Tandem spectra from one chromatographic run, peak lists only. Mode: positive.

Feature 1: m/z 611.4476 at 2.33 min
>50%: 295.195	551.434 | 15-50%: 483.284 | 4-15%: 232.984	281.177	313.207	355.217	417.213	441.205	446.303	477.194	490.228	491.229	524.384	551.240	569.445 | <4%: 195.034	294.264	296.196	355.257	489.230	502.260

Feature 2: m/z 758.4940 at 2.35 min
>50%: 441.207	502.264	758.501 | 4-15%: 459.219	503.106	698.276 | <4%: 281.049	341.009	355.077	415.031	441.245	441.981	698.196

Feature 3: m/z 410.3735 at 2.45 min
>50%: 149.024	410.372 | 15-50%: 59.063	393.226 | 4-15%: 71.088	113.132	115.074	155.119	167.033	261.147	279.160	328.232	393.322 | <4%: 57.072	321.212	336.184

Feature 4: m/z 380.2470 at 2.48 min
>50%: 321.209 | 15-50%: 339.182	380.249 | 4-15%: 170.992	178.121	193.139	222.147	266.180	322.217	339.222	363.299	363.332 | <4%: 81.019	94.026	149.023	185.010	192.136	222.166	250.189	251.044	264.267	321.245

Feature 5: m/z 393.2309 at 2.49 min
>50%: 149.023	217.018 | 15-50%: 195.040	290.244	306.934	327.223	376.261 | 4-15%: 59.066	111.113	167.035	311.261 | <4%: 109.105

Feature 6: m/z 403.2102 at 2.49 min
>50%: 403.213 | 15-50%: 321.210 | 4-15%: 343.199 | <4%: 59.067	125.100	137.044	149.023	217.017	263.168	345.204	385.306

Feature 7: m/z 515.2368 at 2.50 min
>50%: 515.238 | 15-50%: 232.983	385.289	497.340 | 4-15%: 148.888	149.075	250.994	308.255 | <4%: 131.067	146.873	184.091	237.226	261.124	291.235	319.197	321.205	321.246	385.323	395.132	474.328	506.352

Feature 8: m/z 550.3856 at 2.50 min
>50%: 184.073	550.382 | 15-50%: 533.282 | 4-15%: 119.085	237.164	429.197	532.376 | <4%: 120.089	124.997	135.079	175.062	235.153	264.137	297.123	309.132	399.216	413.189	490.188	490.276	491.278	533.329	545.407

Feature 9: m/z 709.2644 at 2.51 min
>50%: 427.009	709.264 | 4-15%: 232.978	324.904	445.022	515.240	543.334 | <4%: 543.353

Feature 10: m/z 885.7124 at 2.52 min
>50%: 603.462 | 15-50%: 321.209	885.711 | 4-15%: 339.219 | <4%: 603.319

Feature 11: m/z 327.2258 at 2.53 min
>50%: 327.228 | 4-15%: 310.282 | <4%: 62.063	69.070	77.042	83.095	98.984	152.059	168.053	215.023	228.102	229.102	233.026	250.996	251.047	309.302	309.315

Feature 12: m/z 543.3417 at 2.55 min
>50%: 543.343 | 4-15%: 104.109	217.019	349.290	459.215	483.198	506.367	513.813 | <4%: 118.925	162.946	316.946	321.209	330.217	341.304	348.294	379.257	447.216	484.268	503.250	506.297	506.350	541.621

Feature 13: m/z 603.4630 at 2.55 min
>50%: 321.211	603.462 | 4-15%: 339.221

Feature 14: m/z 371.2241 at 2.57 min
>50%: 371.224 | 15-50%: 195.037 | 4-15%: 59.063	116.969	268.265	326.305	354.332 | <4%: 110.978	114.958	129.056	134.979	181.059	193.054	231.085	273.122	308.284	309.288	310.991	311.006	329.005	354.299	355.218

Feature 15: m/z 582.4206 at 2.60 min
>50%: 524.369 | 4-15%: 184.073	506.358	520.272	582.420 | <4%: 104.107

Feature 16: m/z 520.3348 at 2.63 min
>50%: 195.036 | 15-50%: 520.330 | 4-15%: 116.968	459.212 | <4%: 134.978	459.233

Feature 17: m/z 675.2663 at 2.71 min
>50%: 675.256 | 15-50%: 546.313 | 4-15%: 267.123	268.125	323.186	324.191	415.172	416.177	433.186	434.189	471.229	472.239	489.251	490.251	527.301	528.301	545.313	584.365	602.375	658.444 | <4%: 601.368	640.426

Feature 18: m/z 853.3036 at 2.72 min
>50%: 659.283	853.313 | 15-50%: 217.018

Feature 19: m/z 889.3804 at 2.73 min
>50%: 253.088 | 15-50%: 195.036	695.358	889.384 | 4-15%: 59.063 | <4%: 831.333

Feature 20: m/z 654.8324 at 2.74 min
>50%: 581.241	637.302 | 15-50%: 525.179	638.308 | 4-15%: 337.023	393.086	582.246 | <4%: 469.116	526.180

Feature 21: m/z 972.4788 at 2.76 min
>50%: 637.302 | 15-50%: 581.239	654.330	972.480 | <4%: 638.315

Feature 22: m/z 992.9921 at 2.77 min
>50%: 659.284	660.296	661.287	662.298 | 15-50%: 581.241	637.292	637.317	661.318	661.520	662.527	695.340 | 4-15%: 353.265	353.282	354.282	654.333	662.415	662.500	695.380	992.989 | <4%: 59.066	354.259

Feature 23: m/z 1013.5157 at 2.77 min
>50%: 353.265	736.405 | 15-50%: 376.314	376.329	377.319	637.302	638.305	654.320	683.545 | 4-15%: 352.264	516.403	517.901	654.350	659.306	683.366	683.519	821.909	893.273 | <4%: 350.760	683.566	736.370	848.542

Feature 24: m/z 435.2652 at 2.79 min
>50%: 353.266 | 15-50%: 375.248	435.263 | 4-15%: 104.993	301.210 | <4%: 295.194

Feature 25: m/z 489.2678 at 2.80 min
>50%: 295.194	429.251 | 4-15%: 313.205	369.232 | <4%: 430.252

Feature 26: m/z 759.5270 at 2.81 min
>50%: 429.252	759.526 | 15-50%: 295.194	699.505 | 4-15%: 369.231	387.242	607.456	625.468 | <4%: 313.203

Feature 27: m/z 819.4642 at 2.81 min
>50%: 429.249	489.181	637.308	759.525 | 15-50%: 295.188	387.248	427.192	430.259	581.231	625.474	654.321	654.347	699.529	757.473	760.524 | 4-15%: 489.309	634.579	655.331	759.287	759.476	801.439	819.468

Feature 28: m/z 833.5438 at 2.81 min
>50%: 503.265	668.408 | 15-50%: 195.036	668.911	743.325	817.362	833.550 | 4-15%: 502.267	503.138	797.453 | <4%: 355.072	356.067	516.376	743.362	797.481

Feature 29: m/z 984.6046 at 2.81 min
>50%: 637.302	654.326 | 4-15%: 581.236 | <4%: 984.600

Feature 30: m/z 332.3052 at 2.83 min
>50%: 314.277 | 15-50%: 240.240 | 4-15%: 57.072	71.088	95.086	239.238	258.248 | <4%: 58.076	81.072	85.102	96.090	149.059

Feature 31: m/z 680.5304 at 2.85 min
>50%: 313.274	314.277	331.283	332.288	333.291	349.314	350.258	515.397 | 15-50%: 315.280	348.310	350.316 | 4-15%: 184.073	239.235	240.240	387.240	680.536 | <4%: 231.141	241.243	258.250	295.192

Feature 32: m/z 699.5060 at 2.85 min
>50%: 699.507 | 15-50%: 295.196	369.238	387.242	607.461	625.471 | 4-15%: 313.204	461.274	639.500 | <4%: 351.218	368.104	368.253	369.311	411.249	429.249	534.368	551.422	583.226	639.303	639.452	643.467	681.487

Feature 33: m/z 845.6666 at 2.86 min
>50%: 350.259	515.394	721.483 | 15-50%: 409.224	680.535 | 4-15%: 452.244	453.210	455.230	515.228	515.253	515.287	515.343	573.406	660.603	773.425	783.479	783.499	785.499	785.581	845.667 | <4%: 295.199	387.246

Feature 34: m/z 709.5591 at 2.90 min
>50%: 353.266	379.282 | 4-15%: 709.555

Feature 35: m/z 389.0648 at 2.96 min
>50%: 195.036 | 15-50%: 116.968	371.053 | 4-15%: 389.064 | <4%: 134.979

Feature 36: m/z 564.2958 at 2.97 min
>50%: 443.221	504.274 | 15-50%: 564.292 | 4-15%: 161.964	461.231 | <4%: 235.996	503.265	522.282

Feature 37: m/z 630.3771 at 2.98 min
>50%: 531.270	630.375 | 15-50%: 100.113 | 4-15%: 119.085	397.199	411.180 | <4%: 83.087	133.065	263.125	307.115	436.350	526.258

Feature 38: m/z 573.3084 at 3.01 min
>50%: 217.018 | 15-50%: 195.036	379.285	510.282	573.304 | 4-15%: 510.311 | <4%: 116.967	161.134

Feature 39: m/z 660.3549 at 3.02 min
>50%: 195.036	660.353 | 15-50%: 466.325 | 4-15%: 116.970	294.315	379.280 | <4%: 134.976	221.188	295.227	312.331	330.293	401.265	483.361	488.315	504.264	600.193	651.478

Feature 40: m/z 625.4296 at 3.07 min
>50%: 505.278	565.298 | 15-50%: 165.090	195.036	237.083	432.389	444.224	527.388 | 4-15%: 261.122	359.104	371.050	431.110	431.382	437.320	443.217	462.240	504.275	506.292	523.284	563.238	563.304	607.151

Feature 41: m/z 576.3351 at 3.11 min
>50%: 531.273	576.335 | 15-50%: 119.086 | 4-15%: 133.066	184.075	195.036	263.126	307.118	397.199	411.183	496.423	558.383	559.308 | <4%: 147.117	307.136	379.284	444.966	455.260	456.263	457.284	475.019	516.206

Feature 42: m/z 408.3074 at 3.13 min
>50%: 221.175	250.178	408.308 | 15-50%: 266.173	362.303	406.293 | 4-15%: 81.019	94.027	150.089	164.103	178.120	192.137	206.152	220.165	222.180	248.162	391.349 | <4%: 136.073	149.024	195.120	236.161	249.169

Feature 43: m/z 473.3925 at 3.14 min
>50%: 88.077	473.396 | 15-50%: 195.036	279.093 | 4-15%: 59.063	237.080	321.215 | <4%: 70.067	116.968	244.193	279.122

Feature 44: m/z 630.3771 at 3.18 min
>50%: 630.377 | 15-50%: 100.114	531.274 | 4-15%: 119.086	397.201	411.182 | <4%: 83.087	133.064	195.034	263.129	307.120	517.007	595.400

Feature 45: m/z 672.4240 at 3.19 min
>50%: 672.421 | 15-50%: 547.029	573.321 | 4-15%: 100.115	161.133	195.035	475.022	559.068	577.081	655.435 | <4%: 119.085	387.933	459.296	504.983	531.035	559.049	573.219	573.259	612.175	637.155	637.442	655.507

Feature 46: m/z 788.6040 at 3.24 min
>50%: 788.605 | 15-50%: 443.267	444.270 | 4-15%: 184.073	309.208	310.213	603.531	668.523	728.540	771.574 | <4%: 324.225	383.245	384.249	384.272	504.268	589.379	608.504	636.493	654.512	727.545	728.462	728.574

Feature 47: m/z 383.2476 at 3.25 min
>50%: 323.225 | 15-50%: 383.253 | 4-15%: 341.236 | <4%: 365.324

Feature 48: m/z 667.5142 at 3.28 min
>50%: 667.519 | 15-50%: 309.209	323.226	607.496 | 4-15%: 341.237	383.250 | <4%: 195.035	322.195	324.224	327.224	382.265	525.376	625.505

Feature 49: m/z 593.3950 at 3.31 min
>50%: 463.333	575.387 | 15-50%: 593.397 | 4-15%: 149.073	195.035	386.297	533.227 | <4%: 261.129	367.279

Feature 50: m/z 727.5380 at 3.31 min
>50%: 667.515 | 15-50%: 309.209	443.267 | 4-15%: 323.225	383.250	607.495	727.540 | <4%: 441.987

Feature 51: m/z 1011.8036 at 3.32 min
>50%: 667.516	1011.808 | 4-15%: 309.210	727.537	951.781 | <4%: 383.243	653.508	668.516	726.565

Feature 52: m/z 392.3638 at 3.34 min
>50%: 59.063	351.306 | 15-50%: 113.061	149.027	204.193	234.205	392.362 | 4-15%: 150.027	167.039	168.041	195.039	205.197	250.206	318.345	333.291 | <4%: 69.036	116.969	134.112	271.944	297.264	351.334	375.295

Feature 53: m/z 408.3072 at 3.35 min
>50%: 221.175	250.177 | 15-50%: 81.020	266.174	362.302	408.308 | 4-15%: 94.028	149.024	150.089	164.105	178.118	192.134	206.150	220.168	222.184	248.158	294.166 | <4%: 136.076	236.159	249.172	391.285	391.343

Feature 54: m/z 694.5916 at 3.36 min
>50%: 350.305	579.532 | 15-50%: 367.283	634.529 | 4-15%: 100.112	309.206	350.250	367.263	634.498	694.593 | <4%: 195.033

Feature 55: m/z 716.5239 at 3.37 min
>50%: 397.228	511.399	716.527 | 15-50%: 195.033	227.131	371.050	389.067	415.226	601.509	654.269	656.194	681.487	681.513	699.500 | 4-15%: 97.112	133.084	254.208	397.207	493.375	511.426	698.513 | <4%: 372.290

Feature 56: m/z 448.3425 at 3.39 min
>50%: 413.326	431.333	448.349 | 15-50%: 129.056	267.274	367.341 | 4-15%: 81.075	111.048	126.022	147.065	195.042	199.173	431.367 | <4%: 59.061	69.036	195.024	196.042	355.077	413.364

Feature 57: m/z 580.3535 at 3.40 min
>50%: 195.036 | 15-50%: 580.353 | 4-15%: 116.968

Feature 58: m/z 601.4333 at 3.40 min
>50%: 601.436 | 15-50%: 413.319 | 4-15%: 59.064	525.373	541.252	543.374	543.392	599.515 | <4%: 149.072	265.253	407.318	463.307	481.194	481.209	481.241	541.210	541.323	542.339	559.313	584.381	584.417	584.478

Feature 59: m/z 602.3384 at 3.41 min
>50%: 217.017	250.178	408.316 | 15-50%: 59.064	195.035	221.175	362.301	413.303	414.313	543.277	544.373 | 4-15%: 81.021	220.162	249.192	266.174	334.320	396.188	408.289	413.340	414.341	526.391	540.182

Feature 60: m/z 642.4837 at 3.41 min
>50%: 413.324	543.381 | 15-50%: 336.288	642.488 | 4-15%: 149.072	259.169	525.360	525.380 | <4%: 294.274	413.364	501.371

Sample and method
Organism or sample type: Mus musculus
Material: sciatic nerve
Method: QTOF positive mode
Strain: BL6 (C57BL/6J)
Time: 36 weeks of age
Genotype: wild type
Treatment: control diet
Study: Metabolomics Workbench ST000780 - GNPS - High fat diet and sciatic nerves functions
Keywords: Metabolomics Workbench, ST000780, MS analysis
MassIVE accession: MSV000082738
